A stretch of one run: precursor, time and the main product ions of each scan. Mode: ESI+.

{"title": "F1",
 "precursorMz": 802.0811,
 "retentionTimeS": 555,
 "peaks": [[311.2947,100.0],[312.2979,29.2],[377.2151,3.1]]}

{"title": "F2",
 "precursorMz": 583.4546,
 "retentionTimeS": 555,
 "peaks": [[101.0554,6.4],[149.1338,6.8],[153.0922,6.2],[183.0977,6.8],[210.1234,6.0],[217.1050,6.6],[242.9954,6.0],[263.9554,11.9],[275.1258,7.0],[283.2580,8.6],[292.3218,7.4],[299.1620,9.3],[301.1784,6.4],[301.9124,7.0],[311.2970,9.5],[312.2979,15.6],[329.2019,7.6],[368.9480,6.6],[451.3539,6.0],[451.3877,7.6],[509.4195,20.0],[510.4196,7.4],[521.4170,6.6],[525.2825,6.0],[530.3267,6.8],[547.1093,6.2],[581.4603,6.2],[583.4543,100.0]]}

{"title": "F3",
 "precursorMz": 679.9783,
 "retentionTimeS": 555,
 "peaks": [[95.0885,12.5],[113.0677,7.4],[125.0609,7.8],[133.0891,9.7],[145.1049,10.2],[151.1114,9.4],[199.1692,76.3],[200.1723,29.5],[207.1264,7.8],[209.1156,7.6],[227.2030,9.9],[243.1987,10.8],[265.1009,9.0],[281.0477,12.0],[283.2628,9.4],[284.2650,7.4],[299.0613,17.8],[311.2948,100.0],[312.2984,14.7],[325.2157,8.0],[343.2250,11.5],[361.2339,8.3],[377.2150,8.5],[419.2327,7.4],[677.4055,15.2],[677.5117,16.3],[677.7762,11.5],[678.4694,14.7]]}

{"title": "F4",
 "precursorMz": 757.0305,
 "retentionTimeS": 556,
 "peaks": [[115.1116,2.0],[117.0909,1.4],[159.1384,1.1],[173.1539,6.4],[174.1599,1.9],[185.1347,2.6],[189.1471,1.2],[214.1574,1.5],[231.1963,2.9],[243.1759,1.1],[255.1594,0.9],[283.2629,0.9],[289.2372,1.1],[299.0627,1.5],[311.2194,2.4],[311.2950,2.0],[369.2623,1.3],[371.2386,2.3],[429.2798,2.5],[445.3174,1.4],[485.3372,1.1],[487.3244,1.3],[503.3526,1.2],[543.3822,1.0],[737.5065,1.0],[754.4924,1.0],[755.5247,1.7],[757.0315,100.0]]}

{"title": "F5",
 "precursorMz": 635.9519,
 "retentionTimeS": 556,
 "peaks": [[95.0889,3.1],[97.1047,3.2],[110.1075,3.3],[177.1192,3.2],[199.1695,14.1],[226.2007,3.3],[227.2002,94.4],[228.2062,13.4],[229.2082,4.0],[255.2322,11.2],[283.2636,100.0],[284.2657,19.6],[285.2677,4.0],[311.2951,8.4],[312.2981,5.7],[333.1906,5.1],[411.3627,18.1],[412.3654,5.1],[485.3021,3.5],[530.3404,3.5],[633.4606,3.5]]}

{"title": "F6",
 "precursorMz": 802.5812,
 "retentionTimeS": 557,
 "peaks": [[311.2947,100.0],[312.2985,25.7],[313.3002,3.9],[802.5885,3.2]]}

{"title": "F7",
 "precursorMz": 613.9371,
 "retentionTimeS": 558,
 "peaks": [[81.0717,4.8],[95.0841,4.1],[133.0871,6.8],[139.1166,3.5],[199.1707,6.4],[225.1890,6.8],[227.1999,79.3],[228.2017,17.5],[239.2505,3.6],[255.2325,10.1],[283.2625,100.0],[284.2660,20.8],[285.2664,4.5],[295.9484,3.5],[299.0611,3.4],[301.1385,4.6],[303.1518,5.1],[311.2937,13.5],[312.3016,4.9],[329.2083,14.7],[333.1919,6.8],[357.1954,5.7],[377.2110,4.0],[421.2445,3.7],[611.3871,4.6],[611.4578,3.8],[611.8943,6.1],[612.3987,5.6]]}

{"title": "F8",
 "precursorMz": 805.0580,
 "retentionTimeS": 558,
 "peaks": [[283.2637,3.5],[311.2940,100.0],[312.2970,23.3],[313.2991,3.5],[377.2140,3.3],[802.5673,3.2],[805.0579,39.0]]}

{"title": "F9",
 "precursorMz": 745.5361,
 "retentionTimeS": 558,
 "peaks": [[87.0440,10.7],[115.1109,33.4],[117.0908,30.6],[149.1350,10.5],[173.1534,100.0],[174.1550,18.9],[175.1334,14.5],[199.0937,11.1],[231.1948,30.4],[232.1969,14.7],[233.1744,15.5],[255.1554,18.5],[283.2621,16.3],[299.0627,20.3],[311.2892,14.7],[369.2598,13.1],[371.2441,31.4],[387.2708,14.3],[429.2778,11.9],[431.2800,15.1],[445.3145,13.1],[485.2863,18.1],[485.3338,15.7],[543.3877,18.1],[741.9999,13.1],[742.5269,34.0],[743.4243,10.7],[743.5402,37.0]]}

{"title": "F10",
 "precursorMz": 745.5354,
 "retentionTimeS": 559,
 "peaks": [[87.0423,13.9],[115.1104,43.9],[117.0909,36.1],[133.0876,14.1],[173.1529,100.0],[174.1578,37.4],[175.1287,14.1],[177.1108,13.6],[231.1954,31.1],[233.1744,17.4],[255.1545,13.1],[281.0509,16.9],[299.0624,13.4],[311.2227,26.5],[347.2150,21.2],[369.2604,16.7],[371.2335,23.5],[387.2682,15.9],[427.2977,14.4],[429.2832,40.2],[430.2820,22.2],[485.2794,13.6],[486.2943,16.7],[487.3203,26.5],[543.3806,20.5],[545.3635,13.4],[742.5437,20.5],[743.5384,58.8]]}

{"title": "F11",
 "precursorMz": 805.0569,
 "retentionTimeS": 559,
 "peaks": [[283.2621,5.9],[311.2942,100.0],[312.2978,29.0],[313.2998,5.0],[377.2106,5.2],[421.2412,3.7],[802.0768,3.2],[802.5753,5.7],[803.0723,3.4],[805.0570,39.9]]}

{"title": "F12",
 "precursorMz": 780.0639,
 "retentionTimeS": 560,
 "peaks": [[311.2937,100.0],[312.2968,30.3]]}

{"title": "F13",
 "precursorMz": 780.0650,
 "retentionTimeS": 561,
 "peaks": [[311.2944,100.0],[312.2975,23.2],[313.2998,3.4]]}

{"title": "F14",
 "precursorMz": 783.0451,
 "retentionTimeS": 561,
 "peaks": [[311.2941,100.0],[312.2982,25.9],[313.2998,5.3],[377.2161,5.4],[501.2806,3.0],[783.0443,40.5]]}

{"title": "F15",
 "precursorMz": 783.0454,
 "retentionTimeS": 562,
 "peaks": [[311.2928,100.0],[312.2964,35.2],[313.2984,6.1],[377.2122,3.4],[421.2397,3.1],[783.0425,50.3]]}

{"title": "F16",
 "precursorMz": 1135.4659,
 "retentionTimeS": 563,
 "peaks": [[89.0596,26.0],[115.0750,15.3],[119.0526,64.4],[131.0685,18.0],[133.0871,100.0],[147.0472,67.5],[159.1014,19.0],[163.0786,78.3],[165.0585,18.4],[177.1133,53.0],[189.0927,28.9],[195.0519,12.0],[207.1037,71.4],[225.0402,18.2],[226.0507,11.6],[233.1192,13.6],[239.0948,21.2],[249.1518,11.3],[251.1303,54.7],[252.1312,11.9],[295.1532,17.5],[299.0608,18.7],[311.2920,12.5],[355.0670,17.2],[383.2086,14.4],[469.2745,10.8],[1133.7527,17.5],[1135.4608,14.2]]}

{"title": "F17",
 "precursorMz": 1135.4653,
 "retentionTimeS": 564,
 "peaks": [[89.0608,44.0],[115.0755,16.3],[119.0526,54.2],[133.0862,100.0],[134.0876,17.3],[145.0687,19.6],[147.0465,70.7],[148.0474,18.4],[159.1017,20.4],[163.0789,87.0],[165.0576,22.6],[167.0546,25.7],[177.1127,26.6],[189.0937,38.6],[191.0712,11.7],[205.1231,11.9],[207.1048,86.1],[221.1352,13.1],[233.1210,23.4],[239.0929,18.4],[240.0957,12.4],[251.1309,34.7],[299.0594,18.1],[311.2916,13.0],[355.0738,12.1],[425.2556,14.1],[1133.7788,13.7],[1135.4655,25.3]]}

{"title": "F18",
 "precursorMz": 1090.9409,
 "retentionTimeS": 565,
 "peaks": [[89.0595,36.0],[90.0654,14.4],[115.0747,28.1],[119.0518,67.9],[133.0858,82.9],[145.0670,36.4],[147.0473,74.2],[159.1035,19.5],[163.0768,81.5],[165.0558,19.3],[165.0748,14.0],[167.0556,16.9],[177.1125,24.6],[178.1198,16.7],[189.0955,26.0],[207.1028,100.0],[208.1054,14.2],[221.1400,19.7],[223.0597,15.0],[233.1228,15.2],[239.0938,23.8],[240.0978,13.4],[251.1295,43.1],[277.1422,15.7],[299.0627,17.5],[355.0674,27.2],[359.0334,14.4],[1090.9343,15.6]]}

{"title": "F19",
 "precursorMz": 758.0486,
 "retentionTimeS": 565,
 "peaks": [[283.2641,5.1],[311.2931,100.0],[312.2969,22.9],[313.2975,5.9],[333.1882,3.5],[377.2125,3.8],[755.5346,4.4],[756.5284,15.8]]}

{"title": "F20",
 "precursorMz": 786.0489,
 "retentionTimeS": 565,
 "peaks": [[115.1122,5.9],[117.0915,1.6],[149.0581,1.6],[173.1536,8.8],[174.1568,2.1],[215.1588,1.6],[231.1952,5.7],[255.1599,1.6],[311.2946,5.3],[312.2961,1.7],[329.2265,1.6],[333.1974,1.5],[371.2398,1.6],[427.3038,2.4],[429.2840,3.5],[487.3211,3.5],[501.2816,2.9],[502.2838,1.7],[543.3827,1.5],[601.4172,1.8],[679.4446,2.0],[781.9855,1.5],[782.5421,38.7],[783.0432,45.1],[783.5456,34.8],[784.0452,14.7],[786.0495,100.0]]}

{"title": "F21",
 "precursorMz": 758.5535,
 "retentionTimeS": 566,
 "peaks": [[283.2628,6.6],[311.2935,100.0],[312.2974,34.2],[313.2982,4.2],[756.5218,9.0],[757.0298,3.1]]}

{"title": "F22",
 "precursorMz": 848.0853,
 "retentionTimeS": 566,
 "peaks": [[87.0427,5.3],[115.0767,7.2],[133.0900,5.6],[135.1163,5.7],[157.1247,5.4],[177.1124,9.6],[221.1365,8.1],[227.2005,33.9],[228.2050,14.3],[243.1215,6.7],[255.2305,91.9],[256.2345,19.6],[283.2615,100.0],[284.2664,16.1],[299.2626,5.7],[311.2933,53.9],[312.2969,6.1],[327.1989,6.0],[377.2170,10.7],[399.2285,6.0],[427.2599,7.4],[463.2469,5.3],[684.3785,5.4],[760.5260,6.3],[844.2672,5.2],[844.6069,5.9],[845.5946,6.6],[848.0770,7.8]]}

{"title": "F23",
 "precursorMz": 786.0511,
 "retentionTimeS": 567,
 "peaks": [[115.1119,6.0],[117.0912,1.6],[173.1541,7.5],[174.1588,1.5],[185.1330,1.5],[214.1542,2.6],[231.1953,4.5],[233.1758,1.3],[283.2625,4.2],[311.2201,1.3],[311.2959,2.2],[347.2733,1.1],[369.2634,1.4],[371.2412,1.1],[387.2732,1.2],[427.2990,1.1],[429.2802,3.5],[445.2812,1.2],[445.3153,2.2],[485.3410,1.6],[487.3273,1.7],[501.2807,1.2],[782.5443,9.5],[783.0458,26.0],[783.5479,12.3],[784.0506,7.8],[784.5323,4.1],[786.0507,100.0]]}

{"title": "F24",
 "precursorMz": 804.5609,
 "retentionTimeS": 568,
 "peaks": [[133.0886,4.1],[227.2009,10.8],[255.2313,93.7],[256.2340,21.1],[257.2391,4.1],[283.2634,100.0],[284.2661,19.4],[285.2681,3.3],[311.2945,8.5],[312.2951,3.8],[333.1892,3.6],[377.2131,4.7],[421.2431,3.8],[802.5857,3.3],[804.5609,4.7]]}

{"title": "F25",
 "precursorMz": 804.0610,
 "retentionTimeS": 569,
 "peaks": [[95.0858,3.4],[133.0865,3.3],[227.2005,21.5],[228.2060,3.2],[255.2328,88.1],[256.2363,18.1],[283.2632,100.0],[284.2665,20.7],[311.2946,28.1],[312.2984,7.7],[333.1880,5.2],[377.2159,6.0],[421.2375,4.3],[801.5842,4.3],[804.0639,4.0]]}

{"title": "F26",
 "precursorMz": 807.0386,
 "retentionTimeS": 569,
 "peaks": [[89.0620,11.6],[95.0831,9.8],[133.0887,8.2],[175.1320,8.2],[177.1116,8.9],[227.1997,52.8],[255.2329,96.0],[256.2342,13.2],[279.1629,6.4],[283.2648,100.0],[284.2676,30.0],[285.2703,7.6],[311.2950,75.7],[312.2992,18.0],[333.1903,9.2],[355.0685,7.5],[359.0181,6.2],[377.2136,9.5],[421.2435,7.6],[469.3181,6.3],[595.3466,7.6],[803.5924,9.2],[804.0587,12.6],[804.5066,7.8],[804.5707,15.6],[805.0608,8.6],[805.5358,6.6],[807.0387,93.3]]}

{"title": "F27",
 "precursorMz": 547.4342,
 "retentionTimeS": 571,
 "peaks": [[101.0696,3.7],[105.0704,4.1],[263.1621,100.0],[264.1673,17.2],[265.1653,3.1],[547.4348,15.5]]}

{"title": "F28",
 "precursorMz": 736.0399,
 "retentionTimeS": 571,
 "peaks": [[117.0907,5.3],[133.0878,7.1],[175.1335,4.4],[177.1099,3.1],[186.1223,4.3],[221.1403,3.1],[233.1754,3.7],[255.2316,81.8],[256.2350,13.1],[283.2638,81.5],[284.2679,17.8],[311.2950,100.0],[312.2981,28.5],[313.3015,5.4],[333.1836,4.3],[377.2104,3.9],[389.2473,3.8],[409.2657,3.8],[421.2439,6.1],[454.9688,3.4],[496.3334,3.2],[612.9149,3.2],[621.4189,3.2],[679.4611,4.7],[699.4769,3.2],[732.5077,3.1],[733.5521,3.2]]}

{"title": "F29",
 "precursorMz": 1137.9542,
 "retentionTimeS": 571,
 "peaks": [[89.0625,20.4],[115.0754,12.2],[119.0529,34.5],[133.0872,46.5],[145.0673,19.2],[147.0473,36.9],[148.0515,8.7],[149.0439,8.4],[163.0802,34.2],[165.0552,11.3],[167.0540,15.3],[177.1100,21.9],[189.0951,9.5],[191.0712,16.4],[207.1052,34.9],[208.1074,8.4],[225.0426,12.2],[233.1233,9.8],[239.0927,13.5],[251.1313,24.8],[283.2631,10.5],[295.1586,15.4],[1134.7693,10.2],[1134.9728,16.1],[1135.4767,10.7],[1135.9736,11.9],[1136.4497,62.9],[1137.9506,100.0]]}

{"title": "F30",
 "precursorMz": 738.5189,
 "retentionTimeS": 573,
 "peaks": [[133.0854,4.3],[227.2002,29.9],[228.2037,5.2],[255.2315,98.8],[256.2347,16.9],[283.2628,100.0],[284.2663,19.6],[285.2710,4.1],[311.2942,94.1],[312.2973,23.9],[333.1886,3.6],[377.2141,7.6],[421.2375,4.2],[738.5161,61.0]]}

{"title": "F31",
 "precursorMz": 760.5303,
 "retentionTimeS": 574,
 "peaks": [[227.1988,15.3],[255.2327,4.8],[283.2628,30.1],[284.2660,6.8],[311.2942,100.0],[312.2968,24.3],[313.3019,3.2],[333.1868,4.8],[339.3265,3.1],[377.2122,4.8],[421.2429,3.6],[760.5281,43.9]]}

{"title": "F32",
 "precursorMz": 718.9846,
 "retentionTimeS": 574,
 "peaks": [[227.1992,8.7],[255.2312,75.3],[256.2343,16.6],[257.2380,3.1],[283.2626,88.3],[284.2657,17.3],[285.2685,3.9],[311.2933,12.3],[333.1881,5.6],[377.2114,3.7],[421.2392,3.1],[457.2753,2.9],[716.5039,4.8],[717.0051,5.4],[718.9845,100.0]]}

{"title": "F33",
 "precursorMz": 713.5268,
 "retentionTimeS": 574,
 "peaks": [[133.0868,4.4],[227.1993,16.2],[255.2316,97.0],[256.2350,17.9],[283.2628,100.0],[284.2663,16.8],[311.2932,21.2],[312.2979,5.2],[377.2144,3.3]]}

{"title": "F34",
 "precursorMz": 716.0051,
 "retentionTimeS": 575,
 "peaks": [[109.1023,3.1],[133.0856,3.8],[227.2001,35.3],[228.2035,5.9],[255.2317,98.9],[256.2341,22.7],[283.2622,100.0],[284.2658,21.2],[311.2939,47.4],[312.2970,6.3],[333.1864,4.9],[377.2124,5.0]]}

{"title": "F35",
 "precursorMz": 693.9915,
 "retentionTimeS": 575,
 "peaks": [[133.0859,3.4],[227.1998,5.8],[255.2312,100.0],[256.2346,22.0],[283.2626,94.7],[284.2656,22.1],[285.2664,3.8],[311.2931,8.3],[333.1856,4.2],[377.2126,3.8],[421.2386,3.2]]}

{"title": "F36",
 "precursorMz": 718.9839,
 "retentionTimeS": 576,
 "peaks": [[87.0435,2.4],[95.0870,4.2],[109.1013,3.9],[117.0903,3.3],[227.2006,36.0],[228.2036,7.3],[255.2310,74.5],[256.2342,15.7],[257.2390,2.4],[283.2623,63.5],[284.2664,12.1],[311.2930,35.1],[312.2962,11.8],[333.1873,6.5],[377.2137,5.6],[421.2393,4.2],[429.2787,3.0],[438.2854,3.9],[447.2911,2.4],[525.3498,2.4],[543.3446,2.6],[583.3964,2.8],[621.4166,3.2],[641.4351,3.5],[679.4532,2.5],[716.5002,9.8],[717.0020,12.6],[718.9832,100.0]]}

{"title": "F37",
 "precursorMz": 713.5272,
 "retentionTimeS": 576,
 "peaks": [[95.0870,3.5],[133.0854,6.4],[221.1335,3.2],[227.1994,56.9],[228.2041,8.3],[255.1812,3.7],[255.2310,100.0],[256.2345,17.2],[283.2621,96.9],[284.2659,20.9],[285.2676,3.1],[311.2933,94.4],[312.2969,20.1],[333.1880,5.1],[377.2131,3.7],[421.2358,3.4],[713.5264,5.3]]}

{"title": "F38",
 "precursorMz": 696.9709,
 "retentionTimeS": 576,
 "peaks": [[227.1996,12.1],[228.2025,2.6],[255.2314,68.4],[256.2336,14.4],[257.2368,3.7],[283.2621,80.2],[284.2659,19.7],[285.2678,3.5],[311.2926,13.3],[312.2964,3.0],[377.2144,4.8],[421.2400,2.6],[696.9710,100.0]]}

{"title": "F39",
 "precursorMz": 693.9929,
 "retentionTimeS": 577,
 "peaks": [[133.0859,3.7],[227.2005,28.6],[228.2043,5.7],[255.2318,100.0],[256.2349,17.7],[283.2633,95.8],[284.2656,19.8],[311.2941,28.0],[312.2975,6.6],[377.2151,4.8]]}

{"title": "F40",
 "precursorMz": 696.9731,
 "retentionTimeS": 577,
 "peaks": [[95.0862,3.4],[227.2003,24.6],[228.2032,5.2],[255.2316,78.3],[256.2357,13.8],[257.2361,3.0],[283.2627,70.5],[284.2666,18.5],[285.2668,3.6],[311.2935,32.5],[312.2963,9.3],[333.1886,6.3],[355.0672,2.5],[377.2143,5.4],[694.4946,2.4],[696.9721,100.0]]}

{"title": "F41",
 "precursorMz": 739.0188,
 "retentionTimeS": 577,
 "peaks": [[283.2636,18.2],[284.2655,4.5],[311.2947,100.0],[312.2979,26.0],[313.3007,4.1],[739.0186,47.2]]}

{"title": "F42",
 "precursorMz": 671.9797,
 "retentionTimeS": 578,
 "peaks": [[227.1994,9.5],[255.2318,98.2],[256.2346,20.1],[283.2631,100.0],[284.2666,22.6],[285.2682,3.4],[311.2942,11.2],[377.2155,3.9]]}

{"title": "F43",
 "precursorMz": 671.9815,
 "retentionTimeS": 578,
 "peaks": [[95.0857,3.7],[227.2004,27.3],[228.2047,4.9],[255.2323,100.0],[256.2353,22.2],[283.2634,99.8],[284.2667,23.2],[311.2946,25.7],[312.3004,3.4],[377.2160,5.1],[421.2407,3.7]]}

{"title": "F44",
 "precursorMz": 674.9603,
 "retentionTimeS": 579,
 "peaks": [[95.0863,2.2],[227.2003,19.6],[228.2038,5.8],[255.2320,59.2],[256.2351,15.4],[257.2373,3.0],[283.2636,61.0],[284.2675,19.1],[285.2668,3.9],[311.2948,20.3],[312.2976,6.4],[333.1877,4.8],[377.2148,5.0],[413.2542,2.4],[421.2408,2.5],[422.2458,2.1],[471.2882,2.0],[674.9611,100.0]]}

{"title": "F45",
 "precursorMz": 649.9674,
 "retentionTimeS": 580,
 "peaks": [[227.2000,14.2],[255.2323,100.0],[256.2347,15.4],[283.2632,79.8],[284.2656,18.7],[285.2661,3.1],[311.2943,18.7],[312.2957,4.6],[377.2163,3.7]]}

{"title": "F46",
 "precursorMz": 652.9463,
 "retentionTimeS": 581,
 "peaks": [[95.0858,3.8],[97.1011,2.2],[109.1017,2.9],[153.0881,2.5],[211.2073,2.2],[227.2015,28.4],[228.2047,4.4],[255.2321,58.6],[256.2348,8.8],[257.2385,3.2],[283.1708,2.2],[283.2625,72.9],[284.2667,15.7],[285.2670,3.5],[311.2943,28.6],[312.2969,5.9],[313.2988,3.4],[333.1935,5.4],[377.2137,5.9],[378.2127,2.5],[457.2779,2.7],[463.2562,2.7],[652.9465,100.0]]}

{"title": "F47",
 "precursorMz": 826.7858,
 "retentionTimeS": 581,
 "peaks": [[133.0844,13.3],[166.0930,10.1],[168.0957,8.3],[173.1655,11.9],[255.2302,8.7],[283.2623,100.0],[284.2644,9.3],[288.1682,8.1],[311.2918,16.2],[359.0258,8.7],[377.2157,12.3],[421.2393,8.3],[519.1305,10.1],[543.3456,12.3],[556.3552,8.1],[687.0947,10.7],[717.5242,8.7],[738.7703,9.9],[792.0248,8.3],[801.7927,8.1],[822.5541,9.9],[822.9188,12.3],[823.5435,14.6],[823.6203,10.5],[823.9728,9.9],[824.3101,10.9],[824.5412,14.7],[824.6466,10.1]]}

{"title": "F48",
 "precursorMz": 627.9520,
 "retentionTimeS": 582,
 "peaks": [[89.0598,3.8],[95.0864,3.2],[109.1017,3.1],[227.1999,23.3],[228.2004,4.8],[255.2312,100.0],[256.2337,16.9],[257.2375,3.5],[283.2623,91.9],[284.2663,19.0],[311.2923,17.1],[377.2120,5.8]]}

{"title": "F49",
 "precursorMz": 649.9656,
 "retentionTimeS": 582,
 "peaks": [[95.0846,11.5],[101.0731,5.8],[135.1193,5.8],[177.1091,6.3],[206.0057,6.4],[221.1339,7.8],[227.1992,100.0],[228.2016,26.6],[255.1738,5.8],[255.2321,44.9],[256.2311,15.3],[259.1422,7.5],[275.2766,7.8],[283.2609,40.5],[284.2692,13.0],[295.8897,5.8],[311.2919,80.5],[312.2957,31.7],[313.2977,7.5],[377.2112,12.4],[421.2347,6.8],[529.3414,7.0],[643.1275,6.6],[647.3818,7.1],[647.4319,11.9],[647.4858,21.4],[647.7618,9.0],[648.4343,12.7]]}

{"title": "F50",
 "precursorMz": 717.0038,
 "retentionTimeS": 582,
 "peaks": [[283.2628,12.5],[307.2607,3.9],[311.2937,100.0],[312.2972,21.2],[377.2115,4.3],[717.0052,47.9]]}

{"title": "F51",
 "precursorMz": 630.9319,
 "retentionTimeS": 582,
 "peaks": [[95.0840,5.2],[227.2000,20.0],[228.2053,4.2],[229.2066,3.5],[237.1292,3.1],[255.2306,44.1],[256.2339,10.6],[283.2631,42.1],[284.2663,14.2],[285.2736,5.3],[311.2924,23.2],[312.2974,11.3],[313.3022,2.9],[317.1673,4.0],[317.8768,3.3],[333.1859,5.3],[345.1932,3.0],[347.2124,2.8],[377.2126,6.5],[378.2237,3.5],[421.2384,4.3],[630.9305,100.0]]}

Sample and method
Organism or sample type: Homo sapiens
Acquired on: maXis
Clinical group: transplant recipients, chronic illness
Treatment: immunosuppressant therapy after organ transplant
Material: face skin swab
Extract: methanol 100%
Time: lab visit
Side: Right
Method: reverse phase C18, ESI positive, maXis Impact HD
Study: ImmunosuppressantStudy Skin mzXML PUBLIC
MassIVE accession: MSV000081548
